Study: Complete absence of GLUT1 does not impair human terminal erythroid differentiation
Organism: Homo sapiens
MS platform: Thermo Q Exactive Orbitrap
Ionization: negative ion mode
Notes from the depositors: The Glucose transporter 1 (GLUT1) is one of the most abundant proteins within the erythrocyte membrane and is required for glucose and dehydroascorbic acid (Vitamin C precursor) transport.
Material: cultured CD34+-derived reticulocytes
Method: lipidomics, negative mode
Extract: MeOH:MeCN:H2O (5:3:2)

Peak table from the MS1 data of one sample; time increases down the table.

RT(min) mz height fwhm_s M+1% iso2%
3.65 212.129 2.2e4 7 - -
3.66 656.557 4.5e4 4 - -
3.66 653.460 2.5e4 3 - -
3.66 244.897 2.5e4 13 - -
3.66 846.569 5.6e4 17 78 -
3.66 535.546 5.3e4 4 39 -
3.67 706.633 1.8e5 6 46 -
3.67 709.608 1.5e5 5 36 -
3.67 451.453 8.1e4 3 - -
3.67 817.536 7.6e4 13 - -
3.67 792.532 4.2e4 8 - -
3.67 801.505 4.1e4 12 - -
3.67 869.567 3.3e4 12 - -
3.67 606.449 3.0e4 8 - -
3.67 807.587 2.5e4 12 - -
3.68 682.593 6.2e4 3 69 -
3.68 823.488 2.8e4 8 - -
3.68 170.082 2.3e4 24 - -
3.68 789.772 4.4e4 4 - -
3.68 732.653 4.1e4 2 - -
3.68 228.124 2.3e4 36 - -
3.68 431.229 2.2e4 6 - -
3.68 220.996 2.1e4 3 - -
3.69 735.627 3.6e4 2 - -
3.69 223.145 2.5e4 42 - -
3.69 151.050 2.3e4 36 - -
3.69 226.994 2.0e4 4 - -
3.69 157.061 1.8e4 9 - -
3.70 1173.762 9.7e4 2 75 -
3.70 549.562 5.1e4 4 - -
3.70 138.055 2.2e4 35 - -
3.70 423.385 1.8e4 3 - -
3.71 794.547 1.3e5 17 66 51
3.71 465.468 2.8e4 2 - -
3.71 343.192 2.4e4 5 - -
3.71 195.113 1.9e4 15 - -
3.71 759.761 6.4e4 4 66 -
3.71 208.950 6.2e4 61 - -
3.71 782.546 3.0e4 10 - -
3.71 172.097 2.4e4 40 - -
3.71 327.255 2.1e4 9 - -
3.71 429.213 1.8e4 3 - -
3.72 683.584 9.1e4 2 49 -
3.72 151.087 2.1e4 32 - -
3.72 411.349 2.0e4 9 - -
3.72 198.113 1.7e4 4 - -
3.73 153.066 2.5e4 38 - -
3.73 687.579 2.1e4 9 - -
3.73 131.070 1.7e4 4 - -
3.74 577.594 4.9e4 4 - -
3.74 173.092 2.4e4 39 - -
3.74 851.520 1.8e4 5 - -
3.74 479.484 3.3e4 2 - -
3.74 831.818 3.1e4 3 - -
3.74 847.632 2.6e4 11 - -
3.74 1212.759 2.4e4 7 - -
3.74 297.280 2.3e4 34 - -
3.74 171.113 2.3e4 9 - -
3.74 270.252 2.1e4 29 - -
3.74 389.183 2.0e4 2 - -
3.74 145.086 1.9e4 21 - -
3.74 455.203 1.8e4 5 - -
3.75 849.600 1.9e4 5 - -
3.75 282.252 1.8e4 5 - -
3.76 591.609 4.6e4 4 43 -
3.76 702.544 2.8e4 10 - -
3.76 376.186 1.7e4 4 - -
3.77 161.913 7.8e4 71 - -
3.77 221.971 2.3e4 16 - -
3.77 493.500 1.9e4 2 - -
3.77 801.808 4.6e4 4 65 -
3.78 706.573 2.3e4 11 - -
3.78 266.152 1.7e4 4 - -
3.79 343.140 2.1e4 6 - -
3.79 179.074 1.9e4 7 - -
3.80 150.889 1.8e4 7 - -
3.80 153.091 1.7e4 4 - -
3.80 873.866 1.7e4 3 - -
3.80 507.515 2.5e4 3 - -
3.80 154.050 2.2e4 24 - -
3.80 126.055 1.9e4 33 - -
3.81 677.551 1.4e5 14 - -
3.81 641.573 1.4e5 15 - -
3.81 619.641 4.3e4 4 46 -
3.81 680.550 3.2e4 10 - -
3.82 704.570 1.3e5 23 - -
3.82 633.657 4.3e4 4 - -
3.82 843.855 3.4e4 4 66 -
3.82 1158.171 1.9e4 7 - -
3.82 281.125 1.6e4 5 - -
3.82 197.154 1.6e4 3 - -
3.82 141.091 1.6e4 4 - -
3.83 716.614 1.1e5 23 - -
3.83 704.599 2.7e4 9 - -
3.83 643.577 2.4e4 7 - -
3.83 362.045 2.1e4 9 - -
3.83 367.262 1.6e4 4 - -
3.83 186.113 2.1e4 32 - -
3.83 787.675 2.1e4 18 - -
3.83 225.113 2.0e4 2 - -
3.83 283.167 1.7e4 5 - -
3.84 761.559 5.5e4 8 56 -
3.84 198.077 1.8e4 14 - -
3.84 875.147 1.7e4 4 - -
3.84 212.129 1.7e4 2 - -
3.84 288.182 1.7e4 4 - -
3.84 156.066 1.6e4 4 - -
3.84 385.188 1.5e4 3 - -
3.85 253.145 1.8e4 6 - -
3.86 144.066 4.8e4 53 - -
3.86 165.066 1.8e4 17 - -
3.86 661.688 3.2e4 4 - -
3.86 188.129 1.8e4 20 - -
3.86 211.097 1.6e4 4 - -
3.87 231.124 2.0e4 55 - -
3.87 176.960 1.9e4 10 - -
3.87 299.044 1.6e4 8 - -
3.88 381.374 1.8e4 11 - -
3.89 675.703 3.2e4 4 - -
3.89 237.092 2.4e4 54 - -
3.90 785.671 7.8e4 22 - -
3.90 885.902 2.8e4 5 - -
3.90 691.566 2.7e4 14 - -
3.90 398.116 2.0e4 11 - -
3.90 615.171 1.8e4 5 - -
3.90 860.711 1.8e4 5 - -
3.90 231.087 1.6e4 6 - -
3.90 186.886 1.5e4 5 - -
3.91 179.074 2.1e4 51 - -
3.92 717.615 4.1e4 16 - -
3.92 157.061 2.1e4 4 - -
3.92 376.185 1.7e4 9 - -
3.92 167.071 1.6e4 3 - -
3.92 927.949 2.4e4 4 - -
3.92 1157.171 1.6e4 5 - -
3.93 703.735 3.1e4 4 - -
3.93 131.070 2.1e4 26 - -
3.93 139.087 1.5e4 3 - -
3.94 298.247 1.6e4 9 - -
3.94 311.223 1.5e4 4 - -
3.95 362.287 1.8e4 21 - -
3.96 786.674 5.3e4 22 - -
3.96 231.135 2.4e4 36 - -
3.96 283.229 1.7e4 13 - -
3.96 717.750 3.0e4 4 - -
3.96 168.066 2.1e4 35 - -
3.96 423.385 1.7e4 4 - -
3.96 413.219 1.6e4 3 - -
3.97 859.708 2.7e4 19 - -
3.97 155.082 1.9e4 2 - -
3.97 468.289 1.7e4 5 - -
3.98 519.297 4.2e4 69 - -
3.98 475.382 1.9e4 3 - -
3.98 255.160 1.9e4 9 - -
3.98 259.082 1.7e4 17 - -
3.98 269.176 1.6e4 5 - -
3.98 150.055 1.5e4 9 - -
3.98 209.085 3.6e4 69 - -
4.00 130.995 2.4e4 48 - -
4.00 167.071 1.9e4 11 - -
4.00 285.171 1.9e4 5 - -
4.00 308.007 1.6e4 5 - -
4.01 371.097 4.3e4 60 - -
4.01 745.782 2.2e4 4 - -
4.01 226.145 1.8e4 23 - -
4.01 567.007 1.7e4 5 - -
4.01 348.072 1.7e4 7 - -
4.01 235.134 1.7e4 9 - -
4.02 773.635 3.3e4 22 69 -
4.02 135.894 3.0e4 66 - -
4.02 205.090 3.0e4 66 - -
4.02 759.797 2.2e4 4 - -
4.02 375.294 2.1e4 6 - -
4.02 534.135 2.0e4 10 - -
4.02 369.192 1.8e4 5 - -
4.02 197.807 1.4e4 3 - -
4.02 761.391 2.0e4 15 - -
4.03 195.139 1.5e4 4 - -
4.03 333.156 1.5e4 3 - -
4.04 266.152 2.1e4 50 - -
4.04 341.161 1.9e4 6 - -
4.04 270.216 1.8e4 5 - -
4.04 164.082 1.7e4 17 - -
4.04 211.097 1.6e4 10 - -
4.04 375.167 1.6e4 6 - -
4.04 341.270 1.5e4 2 - -
4.04 194.853 1.7e4 8 - -
4.04 213.964 1.6e4 5 - -
4.04 353.200 1.5e4 5 - -
4.05 467.124 2.3e4 23 - -
4.05 231.087 2.0e4 4 - -
4.05 176.960 1.8e4 20 - -
4.05 253.145 1.5e4 3 - -
4.05 225.124 1.5e4 4 - -
4.06 269.176 2.1e4 7 - -
4.06 343.177 2.0e4 28 - -
4.06 171.113 1.9e4 21 - -
4.06 155.082 1.9e4 6 - -
4.06 161.099 1.8e4 7 - -
4.06 289.032 1.7e4 11 - -
4.06 471.261 1.7e4 4 - -
4.06 366.167 1.6e4 6 - -
4.06 139.075 1.6e4 6 - -
4.06 860.711 1.5e4 4 - -
4.06 489.250 5.1e4 72 - -
4.06 145.086 1.8e4 19 - -
4.06 278.184 1.8e4 3 - -
4.07 150.889 2.3e4 21 - -
4.07 212.129 2.0e4 22 - -
4.07 423.385 1.7e4 4 - -
4.07 264.950 1.7e4 3 - -
4.07 241.057 1.7e4 4 - -
4.07 178.978 1.4e4 5 - -
4.08 347.036 2.0e4 22 - -
4.08 398.116 1.9e4 13 - -
4.08 299.044 1.8e4 9 - -
4.08 691.566 1.6e4 9 - -
4.09 299.114 1.8e4 31 - -
4.09 403.198 2.3e4 14 - -
4.09 141.091 1.7e4 4 - -
4.09 303.145 1.6e4 6 - -
4.09 519.391 1.6e4 4 - -
4.09 214.145 1.4e4 2 - -
4.10 297.135 1.7e4 20 - -
4.10 188.883 1.7e4 5 - -
4.11 178.098 2.3e4 29 - -
4.11 254.042 1.9e4 39 - -
4.11 148.076 1.5e4 9 - -
4.12 225.186 1.9e4 21 - -
4.12 461.349 1.6e4 5 - -
4.13 397.333 2.4e4 60 - -
4.13 283.167 1.9e4 22 - -
4.13 235.134 1.9e4 7 - -
4.13 257.151 1.8e4 3 - -
4.13 163.087 1.5e4 5 - -
4.13 401.182 1.9e4 21 - -
4.13 198.113 1.7e4 17 - -
4.14 373.094 3.0e4 58 - -
4.14 968.196 1.6e4 10 - -
4.14 764.525 1.5e4 2 - -
4.15 455.203 3.0e4 54 - -
4.15 165.066 1.9e4 8 - -
4.15 240.058 1.8e4 7 - -
4.15 170.081 1.7e4 11 - -
4.16 180.102 2.0e4 11 - -
4.16 311.150 1.9e4 42 - -
4.16 213.964 1.5e4 5 - -
4.16 383.281 1.5e4 3 - -
4.16 245.984 1.5e4 4 - -
4.17 145.865 3.3e4 29 - -
4.17 197.093 2.3e4 27 - -
4.17 587.341 2.2e4 31 - -
4.17 194.853 1.6e4 5 - -
4.17 383.317 1.5e4 3 - -
4.17 183.077 1.5e4 4 - -
4.18 156.017 9.6e4 59 - -
4.18 153.868 7.2e4 53 - -
4.18 128.998 3.3e4 54 - -
4.18 495.216 1.8e4 5 - -
4.18 691.520 1.6e4 11 - -
4.19 155.865 5.0e4 50 - -
4.19 198.077 2.0e4 12 - -
4.19 355.286 1.7e4 3 - -
4.19 459.224 1.5e4 3 - -
4.19 173.885 6.1e4 53 - -
4.19 425.185 3.9e4 54 - -
4.19 227.023 2.7e4 52 - -
4.19 534.355 2.2e4 55 - -
4.19 876.147 2.0e4 8 - -
4.19 141.091 1.7e4 5 - -
4.19 264.950 1.6e4 6 - -
4.19 366.269 1.6e4 9 - -
4.19 816.533 1.6e4 8 - -
4.20 128.034 1.5e4 4 - -
4.21 1157.170 2.4e4 46 - -
4.21 475.382 1.9e4 19 - -
4.21 134.046 1.5e4 4 - -
4.22 239.078 1.1e5 76 - -
4.22 308.007 2.1e4 26 - -
4.22 170.910 1.5e4 5 - -
4.22 225.149 1.5e4 5 - -
4.22 221.067 2.3e4 63 - -
4.22 519.391 1.9e4 5 - -
4.22 183.930 1.6e4 18 - -
4.23 341.270 2.0e4 34 - -
4.23 183.138 1.6e4 21 - -
4.23 167.834 1.3e5 56 - -
4.23 279.064 5.1e4 61 - -
4.23 209.945 3.7e4 4 - -
4.23 165.058 3.6e4 67 - -
4.23 330.292 2.1e4 29 - -
4.23 127.872 1.8e4 17 - -
4.23 366.269 1.7e4 11 - -
4.24 145.864 3.0e4 3 - -
4.24 147.860 2.1e4 46 - -
4.24 471.261 1.9e4 15 - -
4.25 766.540 1.9e4 9 - -
4.25 197.093 1.8e4 4 - -
4.25 366.165 1.5e4 3 - -
4.26 365.265 7.6e4 58 - -
4.26 594.124 1.8e4 2 - -
4.26 190.985 1.7e4 16 - -
4.26 425.364 1.5e4 4 - -
4.26 453.395 1.5e4 4 - -
4.26 501.206 8.2e4 61 - -
4.26 1158.172 2.8e4 50 - -
4.26 438.108 2.4e4 46 - -
4.26 387.167 2.0e4 25 - -
4.26 347.172 1.9e4 4 - -
4.26 258.901 1.7e4 4 - -
4.26 383.281 1.7e4 3 - -
4.26 173.831 1.5e4 3 - -
4.26 201.149 1.5e4 3 - -
4.27 509.362 1.9e5 60 - -
4.27 168.832 4.7e4 49 - -
4.27 367.262 3.0e4 48 - -
4.27 341.174 2.5e4 45 - -
4.27 200.858 2.5e4 45 - -
4.27 479.256 2.3e4 55 - -
4.27 343.213 2.0e4 45 - -
4.27 691.566 1.8e4 4 - -
4.27 468.290 1.8e4 5 - -
4.27 375.294 1.8e4 23 - -
4.27 194.853 1.7e4 2 - -
4.27 178.978 1.6e4 15 - -
4.27 375.202 1.6e4 10 - -
4.27 461.349 1.5e4 3 - -
4.28 166.834 1.1e5 50 - -
4.28 511.359 6.8e4 56 - -
4.28 137.027 4.7e4 71 - -
4.28 145.864 3.3e4 6 - -
4.28 161.099 1.8e4 15 - -
4.28 1160.171 1.7e4 5 - -
4.28 215.902 1.7e4 5 - -
4.28 391.306 5.2e4 54 - -
4.28 158.014 3.5e4 58 - -
4.28 373.315 2.2e4 32 - -
4.28 523.379 2.0e4 9 - -
4.28 478.216 1.9e4 8 - -
4.28 134.046 1.5e4 3 - -
4.28 459.261 1.5e4 3 - -
4.29 263.950 1.6e5 63 - -
4.29 250.048 1.5e5 57 - -
4.29 344.078 5.7e4 57 - -
4.29 346.075 5.0e4 53 - -
4.29 414.159 3.5e4 58 - -
4.29 309.175 2.5e4 58 - -
4.29 317.059 2.4e4 30 - -
4.29 467.124 2.3e4 29 - -
4.29 366.221 2.3e4 54 - -
4.29 220.920 1.6e4 10 - -
4.29 569.330 1.5e4 10 - -
4.30 407.266 5.0e4 71 - -
4.30 319.056 3.0e4 45 - -
4.30 445.243 2.6e4 58 - -
4.30 761.559 2.6e4 19 - -
4.30 193.086 1.8e4 3 - -
4.30 353.200 1.8e4 12 - -
4.30 225.149 1.7e4 3 - -
4.30 445.209 1.4e4 5 - -
4.31 327.181 2.5e4 58 - -
4.31 259.082 2.4e4 34 - -
4.31 269.103 2.0e4 8 - -
4.31 695.300 1.9e4 44 - -
4.31 876.146 1.9e4 5 - -
4.31 473.239 1.8e4 4 - -
4.32 265.148 1.2e5 69 - -
4.32 252.045 1.0e5 58 - -
4.32 440.105 2.7e4 53 - -
4.32 485.004 2.6e4 29 - -
4.32 333.156 1.7e4 6 - -
4.32 225.026 1.0e5 54 - -
4.32 265.947 5.6e4 61 - -
4.32 443.243 4.6e4 59 - -
4.32 503.201 2.9e4 49 - -
4.32 144.869 2.5e4 48 - -
4.32 259.155 2.5e4 64 - -
4.32 320.997 2.1e4 12 - -
4.32 413.086 2.0e4 21 - -
4.32 298.247 1.8e4 3 - -
4.32 169.050 1.6e4 3 - -
4.32 302.148 1.4e4 5 - -
4.33 413.155 1.4e5 60 - -
4.33 510.365 6.9e4 39 - -
4.33 166.993 6.6e4 94 - -
4.33 181.053 4.0e4 68 - -
4.33 187.061 3.4e4 76 - -
4.33 207.139 3.1e4 73 - -
4.33 401.182 2.3e4 11 - -
4.33 271.941 2.0e4 5 - -
4.33 348.072 2.0e4 8 - -
4.33 311.117 1.5e4 6 - -
4.34 512.362 2.6e4 52 - -
4.34 213.963 1.7e4 28 - -
4.34 170.910 1.5e4 3 - -
4.35 343.192 2.7e4 57 - -
4.35 255.088 2.3e4 51 - -
4.35 194.877 1.5e4 6 - -
4.35 259.119 3.9e4 78 - -
4.35 347.172 2.0e4 3 - -
